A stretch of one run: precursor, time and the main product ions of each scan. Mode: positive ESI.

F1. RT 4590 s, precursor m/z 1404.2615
1346.842|40; 1386.627|38; 1387.701|100; 1388.747|30

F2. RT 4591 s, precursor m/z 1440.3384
651.760|11; 876.485|13; 992.581|11; 1190.141|12; 1217.304|9; 1254.408|21; 1293.448|14; 1300.517|12; 1320.632|10; 1327.396|12; 1356.261|12; 1357.758|10; 1380.028|31; 1383.463|21; 1406.505|22; 1422.874|9; 1423.715|100; 1424.464|31

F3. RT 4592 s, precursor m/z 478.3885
337.381|14; 392.937|14; 415.466|12; 417.350|9; 418.329|25; 419.405|27; 420.263|20; 421.236|8; 433.461|10; 434.381|8; 435.374|9; 436.390|14; 442.359|17; 443.463|24; 450.346|13; 459.479|17; 460.435|100; 461.424|91

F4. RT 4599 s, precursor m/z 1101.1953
581.595|4; 832.021|6; 1004.452|4; 1015.929|4; 1038.352|5; 1041.151|7; 1042.003|5; 1044.565|4; 1048.330|16; 1059.602|4; 1066.225|52; 1067.071|4; 1071.770|5; 1072.647|5; 1079.054|7; 1083.302|58; 1084.304|100; 1091.693|4

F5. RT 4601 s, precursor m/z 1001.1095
648.989|4; 727.754|4; 805.981|5; 866.245|5; 903.235|8; 916.839|8; 924.309|4; 934.541|6; 941.207|12; 958.432|5; 959.287|6; 965.346|6; 966.184|12; 967.011|4; 971.728|5; 983.128|89; 984.173|100; 991.811|4

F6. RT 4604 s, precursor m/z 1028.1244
104.066|21; 115.132|24; 184.074|37; 208.220|24; 229.033|26; 255.077|24; 295.846|25; 297.288|26; 510.600|22; 552.192|26; 600.493|27; 603.727|23; 630.854|28; 831.694|23; 842.053|28; 888.778|28; 990.812|26; 1028.140|100

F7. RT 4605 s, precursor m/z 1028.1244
605.697|5; 634.595|5; 689.053|5; 776.685|5; 838.033|4; 847.921|6; 894.038|8; 901.448|5; 968.300|8; 969.140|10; 969.935|14; 971.081|14; 986.134|18; 987.308|15; 994.298|8; 1011.182|100; 1012.230|84; 1020.056|5

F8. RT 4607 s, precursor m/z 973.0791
97.100|8; 109.101|8; 141.854|6; 159.042|6; 207.766|7; 320.682|6; 424.303|6; 559.778|6; 903.452|7; 973.065|100

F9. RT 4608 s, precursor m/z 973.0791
665.679|3; 673.783|4; 867.104|2; 913.290|9; 915.917|2; 937.039|2; 937.993|4; 955.165|37; 956.168|100

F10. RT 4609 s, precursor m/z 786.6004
184.038|83; 417.395|100; 418.391|27; 661.962|3; 726.101|2; 726.732|2; 727.890|3; 728.635|7; 768.010|8; 768.928|17; 769.888|8

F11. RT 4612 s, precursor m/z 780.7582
101.988|12; 109.101|21; 146.982|100; 289.016|16; 391.320|88; 575.509|36; 597.481|73; 671.000|13; 721.473|15

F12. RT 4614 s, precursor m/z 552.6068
534.663|100; 535.660|54

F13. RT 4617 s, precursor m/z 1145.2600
524.844|14; 734.768|9; 761.977|12; 796.587|17; 891.654|11; 892.696|35; 893.592|35; 949.485|12; 962.892|9; 1087.308|13; 1096.061|15; 1099.225|17; 1101.256|10; 1115.413|17; 1127.314|100; 1128.179|20; 1136.438|16; 1143.417|21

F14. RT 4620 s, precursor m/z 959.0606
603.734|4; 631.782|3; 646.709|4; 659.828|9; 677.735|2; 873.823|3; 889.294|2; 898.436|5; 899.349|4; 900.398|2; 916.153|2; 917.248|2; 922.764|4; 924.122|6; 927.089|2; 941.159|27; 942.137|100; 943.263|3

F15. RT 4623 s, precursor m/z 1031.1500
378.729|6; 609.769|6; 910.284|6; 928.542|9; 929.229|5; 941.194|6; 946.296|14; 962.113|10; 971.031|9; 972.889|15; 974.048|8; 988.090|8; 995.178|11; 996.115|8; 1000.721|9; 1009.420|10; 1013.250|74; 1014.237|100

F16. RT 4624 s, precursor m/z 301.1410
127.099|8; 139.146|11; 163.182|10; 185.160|11; 191.176|12; 194.093|9; 205.150|10; 240.238|78; 241.241|33; 242.247|10; 243.258|20; 244.279|29; 245.275|9; 257.245|13; 259.276|28; 273.270|12; 283.291|100; 284.170|55

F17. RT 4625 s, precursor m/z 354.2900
103.076|100; 118.114|40; 175.102|61; 175.834|2; 294.345|3; 337.295|33

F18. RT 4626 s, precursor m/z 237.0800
116.968|36; 134.979|4; 195.036|100; 237.083|13

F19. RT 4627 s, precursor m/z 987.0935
211.187|2; 603.696|4; 661.731|2; 687.762|5; 927.089|3; 941.149|2; 952.081|3; 968.480|9; 969.384|32; 970.151|100; 970.869|3

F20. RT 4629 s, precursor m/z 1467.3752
407.466|5; 546.898|4; 599.733|5; 627.681|5; 694.669|4; 864.108|7; 875.598|10; 943.469|5; 1023.202|6; 1081.722|4; 1091.294|5; 1094.394|5; 1233.584|6; 1295.443|5; 1369.680|8; 1449.878|8; 1450.746|20; 1451.625|100

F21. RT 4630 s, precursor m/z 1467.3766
463.722|5; 543.574|7; 667.755|7; 727.943|5; 863.965|5; 885.858|4; 891.189|5; 906.113|6; 928.197|6; 933.100|6; 954.170|6; 1090.207|5; 1200.246|5; 1214.149|5; 1294.569|11; 1449.127|14; 1450.522|100; 1451.514|5

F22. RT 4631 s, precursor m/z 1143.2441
565.704|15; 578.500|17; 809.738|23; 860.575|14; 891.735|20; 897.254|18; 960.246|29; 999.008|19; 1027.030|15; 1056.025|15; 1057.490|19; 1058.578|15; 1083.113|22; 1084.018|23; 1086.344|17; 1125.340|100; 1126.302|31; 1135.004|25

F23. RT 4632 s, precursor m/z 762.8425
100.112|2; 125.000|2; 184.073|93; 185.077|20; 186.077|7; 300.326|5; 338.377|6; 356.389|100; 762.851|10

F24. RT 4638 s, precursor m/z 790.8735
121.029|3; 184.073|19; 185.077|3; 282.315|5; 296.332|2; 300.326|100; 338.378|13; 534.597|10; 772.866|3; 790.880|21

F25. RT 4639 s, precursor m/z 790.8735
300.302|100; 301.033|3; 605.728|14; 772.814|5; 773.852|9

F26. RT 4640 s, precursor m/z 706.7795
183.996|10; 282.290|38; 283.266|4; 296.296|7; 300.334|9; 338.391|71; 356.431|4; 538.676|10; 548.698|27; 576.737|100; 577.736|19; 578.770|29; 579.777|5; 594.726|28; 618.762|10; 662.786|7; 688.751|19; 689.693|16

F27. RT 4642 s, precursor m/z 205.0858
69.050|3; 95.098|3; 97.048|11; 105.110|8; 109.115|9; 117.134|6; 121.133|12; 127.986|4; 146.990|4; 149.054|72; 150.123|8; 163.141|100; 163.997|9; 167.040|3; 177.137|13; 187.185|72; 188.163|56

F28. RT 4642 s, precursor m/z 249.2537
118.123|36; 132.138|100; 192.138|4

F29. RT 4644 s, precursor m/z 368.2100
86.100|3; 132.089|100; 308.211|3; 310.183|2; 350.264|13; 351.226|9

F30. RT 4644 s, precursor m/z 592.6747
591.664|21; 592.343|1; 592.382|1; 592.431|1; 592.469|1; 592.514|1; 592.675|100; 592.825|1; 592.864|1; 592.904|1; 592.951|1; 592.995|1

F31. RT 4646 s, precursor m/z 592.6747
532.464|26; 574.629|100; 575.533|75

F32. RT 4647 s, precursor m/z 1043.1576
629.821|8; 788.027|6; 790.770|6; 830.591|9; 867.075|6; 897.131|7; 957.505|6; 958.330|18; 959.025|6; 982.945|22; 998.180|14; 1000.614|9; 1001.920|7; 1008.301|12; 1024.357|8; 1025.285|100; 1026.229|87; 1034.841|6

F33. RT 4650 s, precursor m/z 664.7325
552.451|12; 607.704|17; 608.527|100; 629.739|9; 646.892|82; 647.897|46

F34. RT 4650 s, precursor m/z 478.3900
95.086|4; 102.128|4; 109.101|3; 123.116|2; 167.994|3; 263.899|2; 304.904|15; 322.915|31; 360.839|29; 394.851|2; 418.853|4; 419.852|100; 437.867|3

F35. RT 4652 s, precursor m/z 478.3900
281.283|6; 291.253|7; 357.405|6; 390.456|7; 391.374|12; 393.223|16; 403.366|8; 418.319|25; 419.245|24; 420.247|21; 421.140|6; 432.513|6; 434.490|6; 442.261|15; 443.460|26; 460.466|100; 461.353|67; 462.295|11

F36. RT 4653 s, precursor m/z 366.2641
95.086|51; 109.101|77; 123.080|28; 123.116|39; 154.121|47; 165.039|34; 187.996|26; 268.300|100; 284.296|46; 293.121|31; 348.173|45; 348.218|71; 348.302|33; 348.325|37; 349.764|34; 358.385|29

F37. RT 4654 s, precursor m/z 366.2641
154.053|10; 254.201|10; 268.298|13; 279.181|8; 280.822|10; 306.176|24; 307.163|17; 308.131|13; 309.051|18; 310.286|14; 321.317|8; 324.283|19; 325.149|7; 330.233|10; 331.321|6; 338.412|9; 348.281|100; 349.309|50

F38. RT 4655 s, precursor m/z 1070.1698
645.731|7; 766.524|6; 771.958|10; 922.826|6; 986.738|8; 1011.445|37; 1012.136|7; 1013.351|6; 1017.144|8; 1027.616|13; 1029.623|7; 1035.249|11; 1036.316|31; 1040.945|7; 1041.697|9; 1053.322|100; 1054.332|95; 1055.194|10

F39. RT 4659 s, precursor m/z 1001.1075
145.140|5; 359.350|5; 455.972|6; 551.672|7; 555.044|6; 567.512|6; 594.116|6; 702.331|6; 800.720|6; 913.939|6; 1001.102|100

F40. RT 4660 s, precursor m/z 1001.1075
675.859|10; 713.190|14; 817.832|8; 838.832|13; 868.085|15; 916.618|12; 940.385|10; 941.057|30; 941.871|17; 942.978|9; 956.720|12; 964.994|7; 965.901|11; 969.223|11; 981.381|7; 983.108|100; 984.143|78; 984.918|8

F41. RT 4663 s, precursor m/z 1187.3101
365.140|8; 448.514|10; 800.202|8; 805.734|8; 824.888|10; 826.797|10; 921.046|14; 939.241|12; 1072.760|9; 1100.391|9; 1102.548|48; 1126.660|9; 1129.438|23; 1144.655|20; 1145.483|15; 1151.803|16; 1169.373|100; 1170.155|33

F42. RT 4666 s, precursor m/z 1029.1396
617.557|3; 773.544|3; 788.132|5; 864.212|3; 899.511|3; 913.310|4; 943.979|5; 958.302|4; 969.187|16; 970.025|11; 970.882|8; 985.082|10; 993.512|6; 994.228|3; 1011.016|52; 1011.656|14; 1012.284|100; 1013.191|6

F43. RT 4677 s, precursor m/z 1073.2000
625.609|6; 676.019|6; 755.767|6; 772.880|8; 819.693|7; 838.413|6; 954.149|7; 986.084|7; 988.354|14; 997.634|9; 1013.027|25; 1013.997|7; 1014.813|8; 1026.076|7; 1037.558|7; 1055.202|96; 1056.314|100; 1065.146|8

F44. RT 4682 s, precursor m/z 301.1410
168.133|8; 173.191|6; 179.149|11; 213.208|9; 217.131|7; 223.088|7; 227.179|10; 240.183|53; 241.203|43; 243.154|8; 244.265|14; 245.282|12; 257.206|10; 259.222|11; 273.214|13; 282.248|18; 283.190|100; 284.129|34

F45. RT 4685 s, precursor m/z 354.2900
103.103|100; 118.145|36; 175.116|62; 294.299|3; 336.387|14; 337.283|30

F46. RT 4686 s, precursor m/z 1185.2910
425.230|12; 635.735|12; 720.726|12; 851.509|12; 956.353|12; 1042.155|13; 1067.161|27; 1100.352|22; 1125.803|15; 1127.963|17; 1132.371|12; 1141.981|17; 1150.385|13; 1157.307|11; 1166.832|19; 1167.513|100; 1168.530|39; 1171.174|13

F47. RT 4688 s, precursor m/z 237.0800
116.968|36; 134.979|4; 195.036|100; 237.083|12

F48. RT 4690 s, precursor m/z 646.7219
341.368|63; 628.708|78; 629.673|100

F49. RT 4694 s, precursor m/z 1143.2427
325.918|12; 462.370|10; 659.392|13; 673.625|14; 717.512|10; 808.891|19; 809.651|22; 961.291|10; 1071.310|12; 1083.002|34; 1084.079|12; 1085.159|23; 1097.481|15; 1106.852|12; 1111.165|12; 1114.025|15; 1125.023|45; 1126.084|100

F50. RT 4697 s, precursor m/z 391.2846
113.106|38; 149.086|100; 167.046|19; 261.033|24; 279.156|95; 279.775|5; 373.384|6; 374.255|2

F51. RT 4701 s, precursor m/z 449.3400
141.126|10; 142.188|5; 290.238|9; 291.276|18; 295.353|5; 307.247|5; 309.313|6; 364.000|9; 365.164|6; 389.359|19; 391.314|31; 392.412|7; 405.428|10; 407.294|10; 431.397|100; 432.290|20; 433.154|11; 440.164|5

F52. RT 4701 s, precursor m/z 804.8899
92.908|4; 106.882|7; 139.125|4; 142.123|12; 184.073|19; 240.828|3; 300.326|22; 356.389|58; 373.755|4; 443.820|4; 509.135|4; 621.871|4; 702.431|4; 793.687|4; 804.892|100

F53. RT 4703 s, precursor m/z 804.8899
338.398|2; 356.411|100; 357.338|3; 663.631|3; 745.704|3; 761.721|3; 786.875|11; 787.853|7

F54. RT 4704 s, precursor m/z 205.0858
104.115|16; 107.102|5; 117.008|2; 121.125|11; 134.161|2; 135.087|21; 145.169|3; 147.090|14; 149.047|95; 158.173|3; 161.176|16; 162.992|100; 164.032|20; 188.136|15

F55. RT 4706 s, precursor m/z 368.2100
132.083|100; 308.285|6; 309.188|3; 310.139|3; 349.414|2; 350.257|20; 351.309|11

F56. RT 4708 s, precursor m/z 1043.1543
464.664|5; 719.264|5; 841.114|4; 881.247|5; 924.851|7; 928.249|4; 955.016|5; 958.573|4; 982.311|5; 983.099|12; 984.092|14; 990.959|4; 1000.363|4; 1007.486|5; 1008.274|16; 1014.529|6; 1025.278|100; 1026.337|61

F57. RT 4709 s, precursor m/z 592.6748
591.663|22; 592.341|1; 592.389|1; 592.418|1; 592.473|1; 592.517|1; 592.676|100; 592.824|1; 592.865|1; 592.909|1; 592.997|1

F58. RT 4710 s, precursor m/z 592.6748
508.183|23; 532.640|29; 534.391|22; 574.678|100; 575.587|75

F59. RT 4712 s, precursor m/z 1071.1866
279.293|4; 603.486|5; 691.614|4; 831.126|6; 884.738|5; 959.260|4; 982.884|6; 986.530|4; 998.769|6; 1008.427|5; 1011.146|11; 1012.796|7; 1025.199|4; 1029.327|4; 1035.888|5; 1042.369|4; 1053.198|61; 1054.231|100

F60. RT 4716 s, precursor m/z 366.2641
165.201|5; 207.208|5; 264.232|6; 279.158|5; 281.203|11; 304.108|11; 306.044|33; 307.209|19; 308.315|23; 309.180|16; 321.318|6; 322.280|6; 324.313|8; 325.012|5; 330.202|8; 331.314|7; 348.318|100; 349.270|56

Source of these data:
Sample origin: Homo sapiens
MS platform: LTQ Orbitrap Velos
Sample: method: lipidomics, positive mode, LTQ Orbitrap Velos, HSS T3 column; extract: MPLEx chloroform/methanol, organic phase; treatment: mock infection; time: 36 h; material: primary human airway epithelial cells
Title: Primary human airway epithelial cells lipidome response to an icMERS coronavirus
